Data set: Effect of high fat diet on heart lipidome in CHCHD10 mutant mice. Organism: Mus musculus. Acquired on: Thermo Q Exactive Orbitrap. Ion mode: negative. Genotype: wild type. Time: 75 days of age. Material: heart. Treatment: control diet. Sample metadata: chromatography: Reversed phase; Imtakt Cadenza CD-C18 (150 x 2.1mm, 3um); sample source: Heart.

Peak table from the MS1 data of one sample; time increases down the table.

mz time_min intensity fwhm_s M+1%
970.5273 15.58 6.8e4 12 59
347.0394 15.58 6.7e4 30 -
346.0553 15.58 6.4e4 25 -
1165.6898 15.60 1.6e5 13 73
939.9939 15.60 1.3e5 13 -
833.5538 15.60 9.1e4 16 -
1068.6683 15.60 9.1e4 12 -
1021.5243 15.60 7.5e4 7 38
748.4892 15.62 1.8e5 12 64
939.5275 15.62 1.2e5 11 53
940.4889 15.62 6.6e4 13 -
839.5635 15.64 1.8e5 19 -
839.5055 15.64 1.7e5 11 43
881.5149 15.64 8.8e4 13 41
969.5641 15.64 5.2e4 13 -
907.4925 15.64 5.0e4 13 46
832.5494 15.66 1.7e5 14 -
897.5012 15.66 7.8e4 11 -
780.4799 15.68 1.0e5 13 53
860.5813 15.68 1.0e5 14 62
1264.7184 15.68 7.7e4 15 -
939.4869 15.68 7.2e4 16 -
948.4953 15.68 5.9e4 9 -
853.4666 15.68 4.9e4 9 -
838.5605 15.70 3.7e5 18 -
808.5136 15.70 3.6e5 16 -
931.4944 15.70 3.5e5 14 88
880.5104 15.70 1.7e5 12 -
1247.7239 15.70 1.7e5 12 74
634.8806 15.70 8.6e4 26 -
966.4585 15.70 6.6e4 19 -
829.4781 15.70 6.6e4 9 -
899.5569 15.70 5.6e4 11 -
602.4823 15.70 5.0e4 8 -
945.4759 15.70 4.9e4 6 -
1500.0484 15.70 4.9e4 7 81
847.4859 15.72 3.2e5 11 43
821.5278 15.72 3.0e5 13 48
898.4845 15.72 2.1e5 12 54
811.4990 15.72 1.2e5 11 -
892.4658 15.72 1.1e5 12 68
911.4974 15.72 1.1e5 11 -
1539.0356 15.72 1.0e5 8 -
905.4795 15.72 9.9e4 11 50
846.4700 15.72 8.7e4 12 -
915.4716 15.72 7.0e4 12 -
840.5658 15.72 6.2e4 14 -
1526.0222 15.72 5.9e4 8 91
843.5101 15.74 3.7e5 11 54
231.9314 15.74 2.7e5 98 -
825.5041 15.74 1.3e5 11 25
1508.0906 15.74 1.0e5 9 106
820.4678 15.74 9.5e4 12 61
960.4530 15.74 7.9e4 8 -
838.5187 15.76 3.2e5 13 47
837.4924 15.76 2.0e5 11 -
791.4978 15.76 1.3e5 12 -
1517.0550 15.76 1.1e5 9 102
859.4858 15.76 8.2e4 13 -
248.9215 15.76 7.4e4 27 -
914.4570 15.76 6.5e4 11 -
1561.0164 15.76 5.1e4 6 -
809.5173 15.78 1.9e5 15 -
860.4964 15.78 1.6e5 12 49
1530.0704 15.78 9.5e4 8 95
1540.0394 15.78 8.7e4 8 55
970.5768 15.78 8.2e4 12 74
326.1874 15.78 8.1e4 21 -
688.4579 15.78 6.3e4 8 -
849.4972 15.78 6.0e4 4 -
919.5861 15.78 5.4e4 6 -
873.4991 15.80 1.1e5 12 51
795.5578 15.80 8.0e4 6 44
689.0053 15.80 5.2e4 7 -
924.4998 15.80 4.7e4 9 -
856.5081 15.82 1.8e5 8 -
841.5242 15.82 1.2e5 7 -
842.4941 15.82 8.2e4 11 -
1585.1179 15.82 8.1e4 8 82
1552.0473 15.82 8.0e4 8 -
812.4871 15.82 5.8e4 7 -
1080.5386 15.82 5.8e4 5 -
1029.5374 15.82 5.3e4 9 -
379.2681 15.82 5.2e4 16 -
1544.0705 15.82 5.1e4 7 63
1028.5244 15.82 4.8e4 7 -
893.5665 15.84 5.0e5 8 44
1221.7459 15.84 2.7e5 10 74
866.5472 15.84 2.5e5 7 -
1012.5498 15.84 2.0e5 7 57
857.5143 15.84 1.6e5 7 -
961.5514 15.84 1.4e5 7 40
1006.5334 15.84 1.0e5 6 -
960.5374 15.84 8.2e4 7 -
928.5438 15.84 7.6e4 7 -
925.5038 15.84 5.6e4 6 -
1074.5224 15.84 5.3e4 5 -
880.5878 15.84 5.2e4 7 -
835.5331 15.86 1.7e5 12 45
820.5506 15.86 1.6e5 10 -
1003.5224 15.86 1.1e5 5 -
876.4856 15.86 6.1e4 8 -
864.5758 15.86 4.7e4 13 -
924.5595 15.87 2.5e5 10 41
806.5351 15.87 1.5e5 13 48
778.5689 15.87 1.3e5 9 34
249.9778 15.87 1.3e5 57 -
1594.0863 15.87 9.2e4 8 99
1054.5228 15.87 8.7e4 3 -
221.1543 15.87 8.0e4 22 -
690.0045 15.87 7.3e4 41 -
1568.0664 15.87 6.8e4 7 -
1582.0852 15.87 6.6e4 5 -
294.1787 15.87 6.4e4 20 -
869.5553 15.89 5.1e5 16 40
986.5348 15.89 5.1e5 8 51
736.4927 15.89 3.8e5 13 52
935.5320 15.89 3.7e5 10 59
1559.0998 15.89 2.5e5 6 90
908.5185 15.89 1.6e5 6 -
810.5285 15.89 1.5e5 9 57
1048.5050 15.89 1.3e5 6 46
650.9494 15.89 7.1e4 23 -
1002.5499 15.89 6.7e4 8 -
980.5164 15.91 4.4e5 22 62
797.5343 15.91 1.2e5 9 37
964.5404 15.91 8.9e4 12 96
1205.7518 15.93 3.3e5 12 89
902.5310 15.95 3.3e5 24 59
998.4896 15.95 2.1e5 18 -
894.5871 15.95 1.5e5 6 -
1037.4942 15.95 1.2e5 3 -
843.5333 15.97 4.2e5 17 -
212.5153 15.97 5.7e4 13 -
212.8933 15.99 3.3e5 14 -
212.7679 15.99 1.4e5 14 -
849.9077 16.01 3.6e5 13 52
212.3921 16.01 6.7e4 11 -
213.1441 16.01 5.0e4 10 -
747.4970 16.03 3.0e5 8 -
849.8907 16.03 2.9e5 10 -
212.5196 16.03 2.0e5 11 -
852.2040 16.03 1.6e5 10 -
1041.4886 16.03 7.2e4 10 -
934.5229 16.05 3.9e5 25 -
850.6929 16.05 2.9e5 13 56
847.5342 16.05 2.6e5 13 -
950.5774 16.05 1.7e5 13 -
1055.5407 16.05 1.6e5 11 -
760.4924 16.07 2.0e5 11 47
964.5401 16.07 1.3e5 18 -
870.5569 16.07 7.8e4 13 -
1433.0610 16.09 2.5e5 10 51
834.5651 16.09 1.2e5 15 -
894.5511 16.10 2.7e5 7 58
814.5608 16.12 3.8e5 17 -
808.5347 16.12 2.3e5 15 -
799.5493 16.14 1.5e5 8 -
999.4952 16.14 1.4e5 10 -
1572.1180 16.14 1.3e5 7 -
797.5345 16.14 1.2e5 10 -
733.5030 16.14 1.1e5 16 -
1568.0643 16.14 1.0e5 9 -
921.5626 16.16 2.2e5 15 -
1544.0663 16.16 2.0e5 7 123
694.9936 16.18 1.8e5 101 -
1006.5330 16.18 1.2e5 8 75
960.5356 16.18 1.1e5 14 -
809.5496 16.18 4.9e4 9 -
866.5463 16.20 4.5e5 13 -
806.4956 16.20 1.9e5 10 47
801.5490 16.20 1.7e5 10 -
937.5414 16.20 8.3e4 5 -
695.4627 16.20 6.7e4 8 -
1037.4956 16.20 6.4e4 10 103
977.5384 16.22 3.6e5 12 71
764.5152 16.22 2.0e5 18 -
908.5198 16.22 1.2e5 15 -
1571.0835 16.22 8.5e4 6 -
1039.5043 16.22 7.2e4 7 -
988.5428 16.22 6.2e4 13 -
970.5188 16.22 5.9e4 9 -
694.4815 16.24 2.4e5 9 -
1012.5499 16.24 2.1e5 9 70
1576.0742 16.24 2.0e5 10 93
712.4923 16.24 1.9e5 14 44
961.5487 16.24 1.7e5 9 -
830.4960 16.24 1.0e5 9 -
1566.9649 16.24 9.1e4 20 -
1048.5045 16.24 8.7e4 15 -
855.4911 16.26 1.6e5 10 -
249.9775 16.26 1.1e5 16 -
236.1047 16.26 9.6e4 22 -
845.5532 16.26 9.6e4 9 -
922.5672 16.26 7.2e4 9 -
982.5235 16.26 4.9e4 7 -
838.5004 16.28 4.2e5 10 58
822.5658 16.28 1.5e5 12 50
833.5100 16.28 6.5e4 9 -
887.5554 16.30 2.8e5 20 -
839.5424 16.30 1.9e5 14 -
906.4880 16.30 9.1e4 8 60
525.4632 16.30 8.9e4 9 -
1002.5068 16.30 7.4e4 14 95
784.5141 16.30 7.4e4 13 -
953.5349 16.30 6.6e4 8 -
1207.7587 16.30 6.5e4 9 -
952.5282 16.30 6.4e4 8 -
547.5072 16.30 6.3e4 8 -
724.4924 16.30 5.4e4 5 -
871.5349 16.30 4.8e4 7 -
812.5233 16.32 4.0e5 21 48
836.5810 16.32 1.3e5 7 48
1557.0926 16.32 8.1e4 7 -
886.5065 16.32 7.1e4 7 -
695.9949 16.32 6.9e4 13 -
346.0552 16.32 6.0e4 10 -
649.9527 16.32 4.9e4 7 -
1553.1267 16.34 4.4e5 9 94
818.5165 16.34 3.5e5 10 47
293.1757 16.34 3.5e5 110 -
675.5196 16.34 1.6e5 9 45
650.9491 16.34 8.3e4 9 -
732.4973 16.34 6.6e4 7 -
832.5432 16.36 2.9e5 9 42
747.5104 16.36 2.5e5 12 -
831.5267 16.36 2.0e5 9 -
1454.0957 16.36 1.6e5 8 -
1473.0808 16.36 1.3e5 7 63
297.1525 16.36 1.2e5 22 -
906.6153 16.36 1.1e5 9 64
945.5110 16.36 9.7e4 9 -
690.5103 16.36 9.0e4 7 -
900.5280 16.36 8.7e4 7 -
849.5387 16.36 7.3e4 7 -
1467.1195 16.36 6.2e4 6 123
235.9256 16.36 4.9e4 13 -
883.5394 16.37 4.8e5 10 47
877.5263 16.37 3.0e5 8 -
767.5184 16.37 2.2e5 12 47
799.5370 16.37 1.9e5 12 -
1518.1190 16.37 1.9e5 7 67
1579.1420 16.37 1.3e5 8 105
779.5415 16.37 1.1e5 6 -
899.5144 16.37 9.1e4 9 -
888.6448 16.37 8.1e4 6 -
1571.1179 16.37 6.6e4 6 -
814.5351 16.39 1.4e5 9 -
951.5269 16.39 1.1e5 10 -
1266.9842 16.39 1.1e5 14 -
895.4961 16.39 9.3e4 9 68
1559.0767 16.41 3.1e5 8 93
806.5363 16.41 1.1e5 14 -
634.8805 16.41 8.9e4 13 -
309.1699 16.41 7.3e4 7 -
970.5790 16.41 6.9e4 6 -
748.1044 16.41 4.8e4 6 -
231.9312 16.43 3.5e5 22 -
902.5188 16.43 3.0e5 8 64
919.5044 16.43 2.3e5 9 63
892.4880 16.43 2.2e5 9 -
720.4968 16.43 1.7e5 8 51
932.5007 16.43 1.3e5 5 -
1541.0646 16.43 9.7e4 9 -
747.4958 16.45 3.7e5 17 47
975.4555 16.45 1.1e5 5 -
716.5049 16.45 1.0e5 8 -
860.5437 16.47 5.0e5 9 -
924.4979 16.47 3.4e5 9 51
918.4791 16.47 3.2e5 10 -
979.4519 16.47 3.1e5 10 47
872.4848 16.47 2.8e5 8 77
844.5290 16.47 1.9e5 7 80
936.4535 16.47 1.3e5 8 -
208.7601 16.47 8.3e4 7 -
208.6347 16.49 3.9e5 9 -
1572.1675 16.49 3.8e5 7 94
1566.0712 16.49 3.2e5 9 111
799.6283 16.49 2.1e5 7 -
835.1656 16.49 1.8e5 8 -
850.6237 16.51 4.5e5 7 37
1529.1265 16.51 3.4e5 7 136
311.1683 16.51 3.3e5 40 -
835.4659 16.51 3.0e5 8 -
722.6136 16.51 2.9e5 9 40
208.8855 16.51 1.7e5 8 -
772.6083 16.51 1.6e5 5 -
833.9074 16.51 1.4e5 8 -
207.6352 16.53 1.6e5 7 -
766.5105 16.53 1.3e5 7 -
810.5659 16.53 1.2e5 8 -
781.6304 16.55 5.5e5 11 -
1564.1982 16.55 4.7e5 9 83
873.5485 16.55 2.1e5 7 -
1558.1042 16.57 5.6e5 7 95
878.5310 16.57 2.7e5 7 -
791.5393 16.57 1.9e5 9 -
206.7682 16.57 1.7e5 6 -
759.5177 16.59 3.1e5 10 -
956.5185 16.59 3.0e5 9 -
910.5196 16.60 2.9e5 8 -
206.8936 16.60 2.7e5 9 -
793.5595 16.64 2.4e5 5 -
213.8257 16.64 2.1e5 7 -
473.2819 16.64 6.3e4 16 -
869.5668 16.66 4.4e5 7 -
842.5466 16.70 5.4e5 13 -
863.5558 16.70 4.9e5 13 -
864.5740 16.70 4.9e5 9 52
884.8490 16.70 4.1e5 6 -
221.5152 16.70 1.5e5 8 -
792.5517 16.72 5.9e5 10 -
221.6407 16.72 4.0e5 10 -
969.5096 16.72 1.3e5 7 -
749.5138 16.74 3.1e5 7 -
1165.9874 16.76 2.9e5 8 -
205.1475 16.76 2.8e5 7 -
231.9309 16.78 4.0e5 8 -
892.4648 16.78 3.7e5 8 -
825.5046 16.78 2.9e5 10 -
219.2810 16.78 7.7e4 7 -
1596.1011 16.80 4.8e5 7 108
763.0651 16.80 2.6e5 9 -
339.1991 16.81 2.8e5 9 -
297.1524 16.83 1.9e5 6 -
914.5749 16.83 1.7e5 11 -
758.5126 16.85 3.7e5 13 58
691.0005 16.85 2.9e5 147 -
918.4819 16.85 2.5e5 11 -
908.5644 16.87 3.0e5 9 -
851.5204 16.87 2.9e5 8 -
200.9550 16.87 6.4e4 8 -
872.4843 16.89 2.4e5 8 -
788.5842 16.91 5.3e5 9 -
902.5517 16.93 3.7e5 13 76
772.5287 16.95 5.4e5 10 -
932.5179 16.95 3.6e5 8 -
801.9557 16.95 2.7e5 5 -
1584.1217 16.95 2.7e5 11 106
200.8932 16.95 2.3e5 10 -
854.5279 16.95 9.8e4 13 -
200.6423 16.97 5.1e5 10 -
200.7677 16.97 1.1e5 7 -
860.5430 16.97 9.1e4 7 -
1537.0524 17.04 4.0e5 10 97
1559.0470 17.04 1.8e5 10 -
878.5534 17.04 1.8e5 11 72
933.5216 17.04 1.6e5 6 -
203.8555 17.04 7.1e4 10 -
929.5359 17.06 3.9e5 14 54
1534.1013 17.06 1.8e5 9 -
769.5585 17.08 3.3e5 14 45
1594.1055 17.08 3.2e5 8 97
281.2479 17.08 6.0e4 10 -
725.5134 17.10 2.3e5 7 -
207.1466 17.10 1.7e5 11 -
1512.0341 17.10 1.3e5 6 -
880.5512 17.10 1.2e5 12 -
207.3976 17.10 6.3e4 8 -
890.5929 17.12 2.0e5 12 42
847.4409 17.12 1.5e5 9 -
748.5628 17.14 1.1e5 8 -
938.5341 17.14 1.0e5 13 -
294.1789 17.14 5.1e4 13 -
873.5510 17.16 1.6e5 10 69
913.5419 17.16 1.4e5 8 -
233.1543 17.16 9.8e4 13 -
379.2683 17.16 7.7e4 6 -
894.5456 17.18 1.6e5 14 59
954.5400 17.18 1.6e5 12 -
964.5501 17.18 1.3e5 8 -
753.5416 17.18 9.0e4 7 -
312.1718 17.18 8.1e4 23 -
297.1528 17.20 1.3e5 13 -
817.5714 17.20 1.2e5 8 -
249.9777 17.20 9.4e4 17 -
752.5242 17.20 6.4e4 6 -
858.5222 17.22 2.8e5 12 29
873.4997 17.22 1.1e5 6 -
808.5499 17.22 7.4e4 8 -
473.2821 17.22 7.4e4 14 -
235.9258 17.22 7.2e4 9 -
840.5751 17.24 4.8e5 12 48
953.5366 17.24 1.7e5 15 -
1487.0326 17.24 1.7e5 5 63
1551.0344 17.24 8.8e4 8 -
925.5917 17.24 7.0e4 9 -
1496.0672 17.26 3.3e5 8 70
738.4393 17.26 3.3e5 10 -
1529.0397 17.26 2.5e5 12 -
801.5031 17.26 2.5e5 10 -
823.4865 17.26 2.4e5 10 40
946.5794 17.26 2.2e5 22 60
874.4835 17.26 2.0e5 8 -
868.4648 17.26 1.6e5 9 52
1502.0194 17.26 1.5e5 7 119
822.4742 17.26 1.3e5 13 -
689.5560 17.26 1.1e5 10 -
796.4672 17.26 1.0e5 6 -
923.5711 17.26 8.6e4 15 -
